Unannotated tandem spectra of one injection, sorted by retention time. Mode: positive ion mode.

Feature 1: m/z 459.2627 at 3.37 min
strong (>30%): 263.140 360.193
medium (5-30%): 98.060 126.055 169.134 195.113 197.129 264.143 361.196
weak (<5%): 120.080 166.086 167.118 170.136 213.123 215.139 229.155 265.147 362.200 459.260

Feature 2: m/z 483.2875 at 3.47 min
strong (>30%): 215.139
medium (5-30%): 86.097 98.060 110.070 126.055 129.101 169.134 183.149 184.150 195.113 199.108 211.144 212.104 216.143 230.112 294.181 308.196 312.190 316.184 391.235 409.244 426.272 481.257
weak (<5%): 101.069 120.080 126.091 171.112 181.096 195.077 217.136 268.166 280.201 313.151 365.219 393.283 408.258

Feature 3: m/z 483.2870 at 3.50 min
strong (>30%): 183.149 215.139
medium (5-30%): 86.096 126.053 181.097 195.113 211.144 212.102 216.142 230.113 294.179 308.197 312.190 391.234 409.244 426.271 481.261
weak (<5%): 98.059 101.070 116.071 120.080 126.091 167.118 169.133 171.113 184.151 197.129 199.106 212.146 217.136 309.200 313.150 337.219 421.279 422.239 440.250

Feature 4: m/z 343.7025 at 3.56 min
strong (>30%): 110.071 112.086 116.069 155.080 164.081 169.108 186.135 197.103 199.087 214.131 217.134 229.153 313.167
medium (5-30%): 98.080 115.085 122.075 127.086 129.101 130.065 140.082 141.102 157.109 162.103 179.093 181.077 182.084 197.126 215.137 223.154 225.099 226.093 249.135 260.094 299.149 311.180 334.235

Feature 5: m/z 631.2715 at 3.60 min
strong (>30%): 155.082 229.096 229.154 230.156 383.228 384.229
medium (5-30%): 120.079 127.086 130.050 156.082 171.114 183.091 183.149 184.075 188.069 197.130 201.122 211.143 213.122 215.136 217.132 218.136 230.105 235.117 241.082 245.126 246.132 258.108 286.175 287.176 326.206 358.158 385.233 628.310 628.353 629.355

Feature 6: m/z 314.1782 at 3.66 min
strong (>30%): 217.133 245.127
medium (5-30%): 103.051 116.066 120.080 121.086 127.086 130.064 155.081 209.131 218.135 229.153 252.132 302.150
weak (<5%): 95.059 109.044 110.070 122.082 129.101 135.016 135.090 137.071 141.136 148.076 149.068 167.095 169.078 201.143 224.143 225.091 246.130 257.113 269.161 281.184 285.144 298.104

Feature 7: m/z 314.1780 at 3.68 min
strong (>30%): 120.080 217.133 245.127
medium (5-30%): 94.067 96.981 103.053 109.038 110.071 110.096 116.068 121.082 127.084 129.101 130.065 151.118 155.079 158.103 167.079 169.074 173.125 183.147 201.122 208.107 209.127 214.053 218.136 219.139 247.133 252.137 257.130 259.149 274.157 302.149
weak (<5%): 84.044 171.116 229.149

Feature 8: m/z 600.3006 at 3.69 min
strong (>30%): 132.080 201.139 229.133 257.128
medium (5-30%): 110.072 133.084 164.081 169.134 183.148 197.128 202.142 211.145 230.137 247.155 249.135 258.131 259.128 275.148 277.127 338.132 354.177 356.181 483.222 503.247 600.301
weak (<5%): 84.043 120.079 181.098 183.111 215.138 217.129 230.109 239.100 244.131 279.143 357.184

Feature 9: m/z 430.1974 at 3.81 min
strong (>30%): 110.069 116.070 120.081 129.103 141.102 147.076 167.086 169.134 183.149 185.093 185.163 197.129 211.143 213.084 217.137 218.137 227.099 229.121 229.152 235.100 244.130 264.146 268.168 287.153 301.148 302.148 310.159 310.213 310.664 316.140 325.155 356.663 380.662 381.169 423.191 430.200

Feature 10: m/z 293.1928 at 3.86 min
strong (>30%): 194.083 212.095 213.098 230.106 248.116
medium (5-30%): 91.051 96.995 110.070 114.091 133.016 138.128 150.067 157.054 167.000 169.004 171.071 173.062 174.026 175.065 175.113 179.065 184.116 188.925 189.081 193.070 193.120 193.150 195.090 202.123 207.089 210.087 228.123 231.107 239.103 249.117 257.119

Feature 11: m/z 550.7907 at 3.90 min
strong (>30%): 136.075 155.081 183.148 230.113 337.222
medium (5-30%): 116.070 120.080 133.060 169.133 184.151 197.128 211.142 213.086 217.133 229.153 231.115 235.143 240.171 245.127 252.133 263.137 302.149 338.224 365.216 399.201
weak (<5%): 127.087 137.080 211.178 215.138 236.145 239.174 261.123 312.189 342.179 366.219 400.198

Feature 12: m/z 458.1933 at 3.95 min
strong (>30%): 229.154
medium (5-30%): 104.052 110.069 116.069 120.081 154.049 169.131 183.148 202.052 230.156 263.137 360.192
weak (<5%): 84.039 84.080 86.098 129.103 130.089 132.102 133.082 155.052 167.114 170.066 183.101 184.070 184.153 197.129 199.093 207.113 211.140 215.076 215.120 226.121 230.047 257.127 327.102 456.243

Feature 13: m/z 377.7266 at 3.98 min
strong (>30%): 169.134 197.128 296.196
medium (5-30%): 110.069 116.070 120.079 135.103 136.074 155.083 167.116 170.135 171.147 181.095 183.147 184.140 195.113 198.133 229.149 233.186 263.136 268.198 294.182 297.198 365.251 367.268
weak (<5%): 96.085 126.056 129.106 132.079 181.132 232.146 236.131 254.096 360.187 361.155 366.257

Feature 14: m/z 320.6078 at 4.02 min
strong (>30%): 154.014 167.081 171.044 172.026 178.132 190.039 203.069 208.046 228.101 251.095 273.087 274.097 275.102 278.023 299.037 302.083 303.094 308.032 317.045
medium (5-30%): 104.051 120.079 124.006 171.018 188.038 194.067 199.040 217.061 240.096 245.997 255.082 263.039 265.097 283.069 290.022 291.101 301.085

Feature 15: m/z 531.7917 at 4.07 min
strong (>30%): 183.112 215.139 229.156
medium (5-30%): 84.044 116.069 126.055 126.092 127.087 129.067 129.100 130.066 136.073 155.076 169.133 183.148 184.113 195.112 211.146 216.143 217.128 241.149 245.128 247.035 260.110 280.211 294.183 308.155 308.197 326.206 344.175 381.203 391.237 410.248 426.270 440.252 493.279

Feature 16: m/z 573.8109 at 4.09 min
strong (>30%): 171.149 426.216 474.742 475.245
medium (5-30%): 120.080 129.101 155.081 167.119 172.153 183.148 195.111 198.087 199.143 217.133 218.137 227.103 229.120 229.154 230.112 245.126 263.138 264.142 342.181 344.178 358.206 361.198 366.161 377.182 425.207 426.715 475.750 476.243 477.261 494.220 508.242 572.300

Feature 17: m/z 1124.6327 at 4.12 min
strong (>30%): 583.323 781.459 926.496 927.499 1124.633
medium (5-30%): 199.146 342.179 344.181 454.229 455.261 472.241 472.291 555.329 584.326 653.400 682.390 782.460 783.463 909.469 928.498
weak (<5%): 227.101 229.117 245.128 296.199 359.212 425.219 427.267 455.223 473.243 486.271 624.241 654.401 683.399 753.468 827.426 880.521

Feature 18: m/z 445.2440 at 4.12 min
strong (>30%): 136.076 155.082 217.134 229.154 235.144 245.127 286.174
medium (5-30%): 119.050 120.080 127.085 129.102 137.077 156.084 169.133 172.110 183.151 197.126 218.135 230.157 240.171 241.152 246.129 252.134 263.139 270.145 287.175 302.148 337.221 371.206 383.227 384.230 399.200
weak (<5%): 86.096 116.071 227.126 261.124

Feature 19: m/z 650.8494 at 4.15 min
strong (>30%): 84.041 155.082 183.146 201.124 211.145 212.102 213.089 215.139 217.137 229.153 230.113 244.127 297.123 337.226 365.216 440.291
medium (5-30%): 110.069 116.073 130.044 136.072 147.075 156.076 173.128 197.130 233.167 245.117 252.099 261.125 273.154 280.208 310.206 364.154 429.263 472.242 640.213 648.326

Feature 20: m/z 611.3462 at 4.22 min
strong (>30%): 169.132 197.128 229.154 245.114 342.182
medium (5-30%): 102.054 120.082 129.101 171.147 174.068 184.147 189.123 191.081 198.132 209.090 211.145 217.126 230.112 244.134 259.109 261.159 283.128 296.196 297.206 302.171 326.203 375.244 395.265 452.175 455.262 472.290 492.313 555.372 583.324 584.325 608.301

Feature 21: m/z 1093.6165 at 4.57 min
strong (>30%): 227.103 344.181 345.183 583.319 926.497
medium (5-30%): 101.066 120.081 136.074 199.108 228.108 229.120 230.113 245.131 247.127 314.182 325.196 326.198 409.244 428.264 454.225 455.264 456.258 472.239 472.290 473.243 537.301 552.753 584.325 769.371 865.480 866.499 927.502 1024.487 1032.604 1033.604 1090.477

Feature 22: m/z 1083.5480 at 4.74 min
strong (>30%): 1083.549
medium (5-30%): 109.070 135.007 197.133 211.146 229.151 245.120 267.136 315.017 326.211 337.162 337.221 365.219 365.272 404.904 408.191 537.001 577.296 590.314 591.329 609.347 676.365 677.381 685.414 691.336 716.174 719.350 720.335 721.338 772.405 840.441 873.415 1047.249 1055.547 1056.543 1057.553

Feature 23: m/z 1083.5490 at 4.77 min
strong (>30%): 1083.552
medium (5-30%): 155.084 171.072 178.112 183.148 261.130 326.208 337.169 337.221 359.733 365.161 365.217 366.223 380.162 399.192 475.224 533.252 577.295 578.294 581.353 609.338 610.346 676.365 691.352 697.462 698.249 719.339 720.342 732.819 740.275 761.413 762.544 839.436 899.496 1055.557 1082.039

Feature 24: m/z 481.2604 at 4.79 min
strong (>30%): 481.260
medium (5-30%): 86.100 105.068 110.071 116.069 120.081 134.069 144.051 149.838 171.859 172.094 186.108 196.071 199.035 212.087 216.147 219.100 245.130 245.160 265.063 299.093 318.165 324.132 326.186 340.106 341.170 356.144 366.135 369.180 375.189 378.089 390.684 410.198 426.841 451.284 459.714

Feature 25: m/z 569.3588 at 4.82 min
strong (>30%): 116.069 117.069 120.102 121.087 159.076 162.102 169.099 177.095 183.148 201.122 203.122 207.080 211.142 212.150 217.136 227.170 242.184 263.152 269.190 282.184 304.973 305.206 308.203 324.232 335.080 349.173 354.127 365.133 381.121 384.107 392.163 395.260 403.095 415.898 458.206 537.309

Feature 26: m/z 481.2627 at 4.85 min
strong (>30%): 481.261
medium (5-30%): 87.044 94.042 95.059 109.074 110.074 130.082 134.064 158.088 173.131 187.908 189.062 199.055 218.098 226.126 226.159 229.151 246.156 251.109 257.108 267.911 268.074 282.111 291.184 298.173 305.124 322.117 347.070 352.957 354.126 362.048 369.167 393.246 398.212 401.237 403.933

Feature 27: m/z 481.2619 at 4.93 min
strong (>30%): 188.070 481.261
medium (5-30%): 86.094 102.064 110.071 120.080 122.086 135.090 136.074 146.058 156.079 161.096 161.129 162.105 173.097 181.056 185.897 187.026 198.130 203.108 203.233 211.145 212.052 219.015 221.120 222.123 236.996 240.088 247.121 248.125 254.110 306.157 365.126 399.244 402.030 408.185

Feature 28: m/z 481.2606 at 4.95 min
strong (>30%): 481.262
medium (5-30%): 48.918 68.921 91.050 93.058 98.075 98.101 110.069 117.052 120.080 130.055 134.092 145.107 146.070 158.108 159.096 172.099 217.124 222.956 231.139 249.078 254.098 261.029 266.985 271.096 279.048 279.121 279.156 287.186 304.158 381.133 402.081 440.847 452.920 459.530 470.133

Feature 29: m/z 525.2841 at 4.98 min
strong (>30%): 525.288
medium (5-30%): 84.081 86.096 87.043 112.092 121.001 125.060 129.102 155.084 172.087 174.087 196.073 197.128 215.137 221.070 232.144 238.983 259.138 261.090 272.079 284.182 308.933 312.113 325.048 330.128 333.175 345.121 365.137 393.968 395.235 401.153 424.655 436.937 451.673 487.667 500.165

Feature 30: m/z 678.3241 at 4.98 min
strong (>30%): 183.149 211.143 325.128 353.123
medium (5-30%): 86.100 87.053 108.084 116.068 120.084 152.149 157.856 175.109 184.153 197.130 212.046 213.156 229.151 230.110 233.171 253.749 273.741 285.094 294.675 297.041 307.237 326.130 326.208 355.139 448.249 450.173 477.089 481.497 490.049 490.247 527.098 542.266

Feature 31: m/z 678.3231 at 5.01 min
strong (>30%): 183.148 211.144 325.130 326.133 353.123
medium (5-30%): 116.072 120.081 139.082 147.110 180.041 185.166 188.077 212.142 219.863 227.115 228.133 229.155 230.053 231.091 233.129 240.040 258.051 275.124 309.691 326.209 327.146 327.209 354.131 360.190 415.193 444.738 450.178 452.190 471.065 523.917 595.177

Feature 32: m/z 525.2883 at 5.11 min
strong (>30%): 525.285
medium (5-30%): 79.053 86.096 110.978 120.082 124.071 129.101 130.048 140.106 172.100 187.102 198.086 199.074 200.138 204.143 209.069 213.082 217.115 245.113 249.143 280.997 292.971 307.383 325.902 339.139 342.162 349.696 359.078 372.137 376.961 385.058 407.083 407.685 521.245 523.080 523.281

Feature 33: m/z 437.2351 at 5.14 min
strong (>30%): 280.141 437.235
medium (5-30%): 46.991 79.057 97.892 110.067 129.100 130.055 146.056 155.004 165.087 172.097 173.128 179.050 183.152 203.032 205.011 205.082 207.013 209.072 209.098 219.173 229.110 230.079 236.143 239.122 262.183 269.158 281.081 289.132 308.138 323.205 327.220 370.206 415.987 419.664

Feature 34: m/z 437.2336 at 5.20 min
strong (>30%): 437.237
medium (5-30%): 102.054 110.074 129.103 130.021 141.103 167.055 172.097 176.088 189.065 190.120 205.102 211.028 213.063 227.071 228.187 229.001 232.092 233.806 240.092 246.186 248.128 253.971 265.118 279.121 295.115 298.180 302.102 323.813 327.166 331.215 352.024 380.217 389.357 411.269 421.225

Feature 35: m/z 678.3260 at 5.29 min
strong (>30%): 183.149 211.144 325.129 353.123
medium (5-30%): 116.069 184.151 212.147 229.156 240.040 258.050 326.134 326.207 327.133 354.126 450.175 451.177
weak (<5%): 50.906 129.101 149.134 154.063 179.071 183.182 185.157 251.081 254.725 259.053 324.975 326.263 327.210 355.138 407.726 485.147 487.216 505.215 516.595 563.266

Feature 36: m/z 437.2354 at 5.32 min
strong (>30%): 437.234
medium (5-30%): 86.096 87.051 103.997 128.109 136.074 140.009 140.078 155.088 177.094 180.090 183.149 190.983 215.082 233.189 239.965 249.938 251.125 256.139 260.192 264.115 280.142 301.149 302.949 305.136 306.182 311.171 321.108 326.121 331.148 342.243 362.287 367.268 372.007 381.044 400.676

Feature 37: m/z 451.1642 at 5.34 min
strong (>30%): 146.060 331.130 377.092
medium (5-30%): 84.090 87.045 96.081 98.983 115.052 120.086 128.047 147.022 165.030 170.113 172.100 172.123 175.020 175.111 181.023 197.127 200.060 219.041 221.089 223.158 245.010 266.124 272.896 276.071 280.141 296.887 309.160 313.136 322.167 353.988 387.187 395.097 398.106

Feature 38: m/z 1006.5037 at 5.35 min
strong (>30%): 204.086 366.139
medium (5-30%): 126.056 138.056 186.077 205.089 367.141
weak (<5%): 98.061 114.057 128.082 168.064 173.131 206.090 213.110 244.158 250.127 296.969 365.445 367.233 368.145 387.125 429.194 442.159 538.827 554.569 567.119 667.090 695.401 711.693 765.655 802.060 812.101 858.942 876.231 902.456 995.273

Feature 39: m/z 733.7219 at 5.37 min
strong (>30%): 187.144 199.180 215.140 243.137 310.210 357.180
medium (5-30%): 84.080 85.087 86.094 129.105 130.048 136.950 152.107 153.109 187.108 197.131 198.141 216.098 216.138 226.955 229.164 238.130 244.093 245.129 294.877 328.223 362.083 374.130 423.219 425.051 490.208 490.266 541.216 569.266 591.601 610.022

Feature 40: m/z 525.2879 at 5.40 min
strong (>30%): 525.289
medium (5-30%): 84.079 85.083 86.093 90.061 108.058 120.986 130.067 133.061 164.857 175.096 177.164 185.050 192.108 194.100 197.075 200.854 211.049 235.143 238.001 239.061 245.135 248.116 295.953 297.151 301.260 302.165 307.039 313.253 337.045 341.261 380.032 386.977 463.468 469.225 478.076

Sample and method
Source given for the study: environmental samples
MS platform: maXis
Preparation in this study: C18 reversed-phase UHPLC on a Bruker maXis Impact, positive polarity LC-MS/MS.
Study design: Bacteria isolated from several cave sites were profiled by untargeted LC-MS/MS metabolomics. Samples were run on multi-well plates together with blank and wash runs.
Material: bacterial isolate
Setting: cave
Project: Cave Bacteria Metabolic Profiling
Tags: Cave Bacteria
Repository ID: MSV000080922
